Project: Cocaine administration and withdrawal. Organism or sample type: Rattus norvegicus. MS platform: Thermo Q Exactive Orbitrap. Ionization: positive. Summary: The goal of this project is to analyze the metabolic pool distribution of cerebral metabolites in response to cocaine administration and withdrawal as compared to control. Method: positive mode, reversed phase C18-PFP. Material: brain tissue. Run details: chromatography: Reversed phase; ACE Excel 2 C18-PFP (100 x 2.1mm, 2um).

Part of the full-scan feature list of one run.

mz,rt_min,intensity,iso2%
837.2,1.24,1.8e5,-
901.0,1.25,2.2e5,-
202.2,1.26,2.8e5,-
985.7,1.26,1.7e5,-
153.1,1.26,2.0e6,-
259.1,1.26,4.7e5,-
305.0,1.26,2.5e5,-
281.9,1.26,2.4e5,-
312.1,1.27,5.3e5,8
391.0,1.27,1.7e5,9
124.1,1.28,4.5e5,-
107.1,1.28,3.0e5,-
348.1,1.28,2.6e5,-
139.0,1.28,2.1e5,-
221.1,1.28,2.0e5,-
147.1,1.28,1.7e5,-
225.1,1.28,1.6e6,6
130.1,1.28,7.0e5,-
241.2,1.28,2.6e5,-
162.0,1.28,1.7e5,-
332.1,1.28,1.5e5,-
288.8,1.30,2.6e5,-
233.2,1.31,3.2e5,-
374.2,1.31,1.9e5,-
186.1,1.32,5.9e6,1
429.8,1.32,1.2e6,4
488.7,1.32,6.4e5,4
185.3,1.32,3.8e5,-
673.3,1.32,3.6e5,-
429.0,1.32,1.9e5,-
182.2,1.33,4.0e5,-
245.1,1.34,1.3e6,-
118.2,1.34,8.4e5,-
196.1,1.36,5.6e5,16
119.1,1.37,3.2e5,-
238.1,1.37,9.7e5,-
181.1,1.38,2.0e5,-
245.2,1.38,1.7e5,-
386.0,1.39,2.6e5,9
145.1,1.40,6.9e5,-
346.0,1.40,4.5e5,-
164.1,1.40,2.0e5,-
260.2,1.40,1.7e5,-
135.1,1.41,2.1e5,-
268.1,1.43,2.2e5,-
468.4,1.43,1.8e5,-
132.2,1.44,8.0e7,-
262.8,1.44,2.9e6,3
262.0,1.44,5.5e5,-
86.2,1.44,5.2e5,-
252.1,1.45,7.5e5,-
537.9,1.45,4.3e5,6
191.9,1.45,1.7e5,-
276.0,1.46,3.2e5,-
284.0,1.48,1.1e6,2
536.8,1.48,1.7e6,5
268.9,1.48,1.6e6,2
551.7,1.48,6.0e5,-
135.1,1.49,1.9e7,1
399.8,1.49,1.9e6,23
402.8,1.49,1.4e6,-
399.0,1.49,4.9e5,-
89.3,1.49,1.6e5,-
265.8,1.50,1.3e6,-
132.2,1.50,4.4e7,-
262.8,1.50,2.2e6,11
86.2,1.50,3.1e5,-
191.9,1.50,2.2e5,-
159.1,1.55,3.1e5,-
126.1,1.57,2.2e5,-
194.1,1.58,1.7e5,-
294.1,1.58,5.3e6,3
180.1,1.59,6.9e5,-
371.1,1.61,4.6e5,-
288.2,1.61,2.4e5,-
285.0,1.62,3.0e5,7
162.1,1.63,2.6e5,-
183.1,1.64,2.1e5,-
145.1,1.67,3.9e5,-
198.1,1.67,2.6e5,-
285.0,1.67,2.0e5,-
209.1,1.72,5.8e6,1
416.7,1.72,2.0e5,-
298.0,1.73,2.7e5,-
283.0,1.75,1.6e5,-
250.2,1.77,1.6e5,-
290.1,1.79,1.7e5,-
413.9,1.82,2.4e5,-
251.2,1.82,1.6e5,-
360.1,1.84,2.1e5,-
174.2,1.84,2.0e7,1
347.0,1.84,5.8e5,4
346.3,1.84,2.3e5,-
128.2,1.84,1.6e5,-
173.3,1.85,1.3e6,-
338.9,1.85,3.9e5,-
247.2,1.85,3.0e5,-
166.1,1.86,5.0e7,1
330.8,1.86,3.0e6,3
120.2,1.86,3.8e5,-
330.2,1.87,2.6e5,-
415.8,1.87,2.1e5,-
198.1,1.88,3.3e6,2
328.1,1.91,3.6e6,3
360.1,1.91,1.8e5,-
455.6,1.93,2.2e5,-
196.1,1.95,3.7e5,-
519.9,1.95,2.9e5,10
269.1,1.95,1.8e5,10
133.1,1.97,1.7e5,-
249.2,1.99,6.1e5,-
220.2,2.01,4.2e6,2
438.7,2.01,2.1e5,4
460.9,2.01,1.7e5,-
384.1,2.01,1.5e6,-
451.6,2.02,2.3e5,-
358.0,2.04,1.1e6,4
374.9,2.04,6.5e5,5
714.9,2.04,2.0e5,-
473.3,2.04,1.6e5,-
342.0,2.05,1.9e5,-
316.3,2.05,1.9e5,-
189.1,2.07,2.4e5,-
418.0,2.07,2.5e5,-
438.8,2.09,2.5e5,-
368.1,2.10,1.6e5,-
469.4,2.12,8.7e5,-
375.8,2.12,3.0e5,-
403.2,2.12,1.6e5,8
625.6,2.13,5.5e5,-
316.1,2.15,6.1e5,4
367.1,2.17,1.1e6,4
210.1,2.19,1.5e7,2
419.0,2.19,7.9e5,5
196.1,2.19,3.7e5,-
404.9,2.19,2.2e5,-
418.2,2.19,2.2e5,-
414.0,2.20,4.9e5,6
205.1,2.21,3.5e7,1
188.2,2.21,4.8e5,-
301.3,2.21,3.5e5,-
408.9,2.22,2.8e6,4
408.2,2.22,3.2e5,-
288.2,2.22,2.8e5,-
223.2,2.22,1.7e5,-
465.0,2.28,2.8e5,-
301.3,2.30,1.1e6,4
459.6,2.30,3.9e5,-
612.3,2.31,3.2e5,-
253.3,2.32,1.7e5,11
130.2,2.35,2.9e6,-
626.1,2.43,2.7e5,-
114.2,2.44,3.7e5,-
206.1,2.44,1.9e5,-
300.1,2.44,3.3e5,-
597.2,2.46,2.3e5,-
261.2,2.46,1.8e5,-
596.2,2.47,2.4e5,-
359.4,2.48,1.8e5,-
571.4,2.48,1.9e5,-
440.2,2.49,2.5e5,-
227.2,2.51,2.7e5,-
469.6,2.51,2.3e5,-
197.1,2.52,6.9e5,-
198.1,2.52,2.7e5,-
703.7,2.52,1.6e5,-
598.5,2.54,1.7e5,-
360.0,2.54,1.6e5,-
169.2,2.54,7.8e6,-
170.2,2.54,2.0e6,2
186.1,2.54,1.9e6,-
416.1,2.54,1.0e6,7
187.0,2.54,6.0e5,-
336.8,2.54,5.5e5,-
337.8,2.54,2.6e5,-
191.2,2.54,2.2e5,-
358.1,2.54,1.6e5,-
168.3,2.55,1.6e6,-
352.8,2.55,8.6e5,-
573.7,2.55,2.4e5,-
375.0,2.55,2.1e5,6
597.9,2.55,2.0e5,-
274.0,2.56,2.0e5,-
351.8,2.56,1.9e5,-
596.6,2.56,1.5e5,-
185.1,2.56,7.9e6,-
368.8,2.56,2.6e6,4
201.9,2.56,8.8e5,-
367.9,2.56,4.2e5,-
261.2,2.56,4.0e5,-
201.3,2.56,2.4e5,-
150.2,2.56,2.4e5,-
390.9,2.56,2.4e5,19
315.9,2.56,1.6e5,-
207.2,2.56,1.6e5,-
190.1,2.57,1.4e6,-
536.1,2.57,1.6e5,-
710.9,2.61,2.4e5,-
566.6,2.62,2.7e5,-
357.0,2.62,2.6e5,-
415.8,2.62,2.5e5,-
567.1,2.63,6.9e5,-
401.8,2.63,5.4e5,-
755.6,2.63,2.9e5,-
453.8,2.63,2.9e5,-
344.2,2.64,4.2e5,6
235.3,2.65,1.2e6,2
627.7,2.66,1.8e5,-
251.1,2.68,1.6e5,-
267.9,2.68,1.7e5,10
564.0,2.69,3.5e5,-
302.3,2.69,2.1e5,-
751.6,2.69,1.8e5,-
200.1,2.71,4.2e7,-
202.1,2.71,1.3e7,1
362.0,2.71,3.7e6,-
364.1,2.71,1.1e6,5
398.7,2.71,1.1e6,-
400.7,2.71,8.7e5,19
154.2,2.71,2.0e5,-
343.8,2.71,1.9e5,-
398.0,2.71,1.7e5,-
699.0,2.73,2.8e5,-
559.5,2.73,2.9e5,-
874.8,2.74,8.6e5,-
670.5,2.74,2.1e5,-
656.6,2.75,3.9e6,-
525.5,2.75,2.0e6,-
656.0,2.75,3.0e5,-
438.0,2.75,2.2e5,-
837.0,2.75,2.0e5,-
502.9,2.75,4.1e5,-
669.9,2.75,2.8e5,-
245.1,2.77,2.4e5,11
539.1,2.77,4.3e5,8
495.7,2.77,1.9e5,-
740.3,2.77,1.6e5,-
178.1,2.79,1.7e5,-
739.9,2.80,7.1e5,-
388.2,2.80,5.3e5,-
592.2,2.80,4.2e5,-
166.1,2.80,2.1e5,-
986.0,2.80,1.9e5,-
655.3,2.81,2.0e5,-
652.3,2.81,2.3e5,-
190.1,2.82,3.8e5,-
727.4,2.82,2.0e5,-
492.2,2.82,1.9e5,-
679.0,2.82,1.9e5,-
550.3,2.82,1.8e5,-
574.7,2.82,1.5e5,-
550.5,2.83,2.1e5,-
679.5,2.83,7.6e5,-
698.3,2.83,2.1e5,-
510.0,2.84,1.1e6,-
377.2,2.85,5.0e6,3
752.8,2.85,2.8e5,-
752.0,2.85,2.5e5,-
682.4,2.85,2.3e5,-
852.6,2.85,1.8e5,-
445.2,2.86,1.6e5,20
635.2,2.87,3.2e5,-
236.0,2.87,2.0e5,-
674.8,2.87,8.9e5,-
546.9,2.87,2.6e5,-
789.6,2.88,3.5e5,-
570.7,2.88,2.8e5,-
505.9,2.88,2.4e5,-
474.1,2.88,1.9e5,-
506.5,2.89,1.5e6,-
592.5,2.89,8.8e5,-
810.8,2.89,5.5e5,-
634.6,2.89,4.0e5,-
667.1,2.89,3.4e5,-
674.4,2.89,3.3e5,-
792.6,2.89,2.2e5,-
817.8,2.89,2.1e5,-
500.7,2.89,1.8e5,-
793.2,2.89,1.4e6,-
634.9,2.89,1.0e6,-
625.0,2.89,1.6e5,-
669.5,2.89,1.6e5,-
972.9,2.90,1.2e6,-
811.2,2.90,6.6e5,-
468.6,2.90,2.2e5,-
529.0,2.90,1.6e5,-
624.3,2.91,4.6e5,-
655.0,2.91,1.4e6,-
375.2,2.91,1.6e5,-
244.0,2.92,9.1e6,-
246.1,2.92,8.7e6,1
818.6,2.92,2.8e6,-
488.7,2.92,2.4e5,-
755.8,2.93,2.5e5,-
855.3,2.93,2.2e5,-
567.1,2.93,2.0e5,-
545.7,2.93,1.9e5,-
197.1,2.93,1.6e5,-
642.0,2.94,5.0e5,-
513.8,2.94,2.6e5,-
196.0,2.94,2.5e5,-
855.8,2.94,2.2e5,-
727.1,2.94,2.0e5,-
702.4,2.95,2.9e6,-
877.4,2.95,2.1e6,-
585.5,2.95,6.8e5,-
432.2,2.95,5.0e5,-
877.7,2.95,2.4e6,-
479.9,2.96,5.9e5,-
798.4,2.96,2.8e5,-
734.5,2.96,2.8e5,-
918.0,2.96,2.0e5,-
612.4,2.96,1.8e5,-
599.6,2.97,3.0e6,-
599.0,2.97,3.7e5,-
799.1,2.97,1.8e6,-
511.2,2.97,2.2e5,-
814.1,2.97,1.8e5,-
724.4,2.97,1.8e5,-
638.6,2.98,6.0e5,-
511.0,2.99,2.6e5,-
546.4,2.99,2.6e5,-
850.8,2.99,2.5e5,-
709.1,2.99,4.4e5,-
909.9,2.99,2.7e5,-
531.9,2.99,2.0e5,-
682.8,3.00,7.2e5,-
708.8,3.00,4.5e5,-
477.2,3.00,2.9e5,-
596.1,3.01,3.4e6,-
794.3,3.01,2.5e6,-
971.6,3.01,1.8e5,-
765.8,3.01,1.7e5,-
786.4,3.02,3.4e5,-
590.2,3.02,2.8e5,-
729.2,3.02,2.8e5,-
214.1,3.02,2.1e5,-
595.3,3.02,4.2e5,-
679.4,3.03,1.0e6,-
905.3,3.03,3.6e5,-
558.1,3.03,3.1e5,-
754.4,3.04,6.5e5,-
743.8,3.04,4.8e5,-
543.7,3.04,3.4e5,-
603.7,3.04,3.2e5,-
767.6,3.05,1.2e6,-
770.5,3.05,5.0e5,-
548.5,3.05,1.9e5,-
770.9,3.06,1.1e6,-
959.0,3.06,6.2e5,-
639.8,3.06,5.6e5,-
771.2,3.07,1.3e6,-
616.9,3.07,3.5e5,-
641.3,3.07,1.5e5,-
476.3,3.07,3.9e5,7
592.0,3.07,3.0e5,-
736.3,3.08,1.4e6,-
589.1,3.08,6.8e5,-
981.4,3.08,4.7e5,-
980.5,3.08,2.2e5,-
279.3,3.08,1.8e5,-
591.6,3.09,2.3e5,-
742.1,3.09,1.9e5,-
761.1,3.09,7.6e5,-
761.6,3.10,2.3e6,-
650.9,3.10,1.6e5,-
609.4,3.11,1.0e6,-
813.4,3.11,7.6e5,-
586.7,3.11,3.0e5,-
760.7,3.11,2.2e5,-
160.1,3.11,7.4e5,-
586.3,3.11,5.4e5,-
139.2,3.11,5.2e5,-
976.2,3.11,2.9e5,16
376.1,3.11,2.5e5,-
651.8,3.11,1.9e5,23
785.4,3.11,1.8e5,-
234.1,3.12,3.9e6,2
217.1,3.12,2.3e6,2
732.6,3.12,9.7e5,-
785.9,3.12,3.7e5,-
810.7,3.12,2.4e5,-
239.2,3.12,1.9e5,-
449.6,3.12,1.8e5,-
629.0,3.12,1.7e5,-
822.6,3.12,5.8e5,-
811.3,3.12,3.3e5,-
585.9,3.12,2.5e5,-
649.1,3.12,2.2e5,-
757.5,3.14,1.1e6,-
606.5,3.14,9.8e5,-
662.6,3.14,3.7e5,-
993.6,3.14,1.9e5,-
663.2,3.14,1.7e5,-
758.0,3.14,2.3e6,-
96.0,3.14,1.8e5,-
752.1,3.15,2.5e5,-
716.2,3.16,3.1e5,-
895.0,3.16,3.0e5,-
720.1,3.17,2.6e5,-
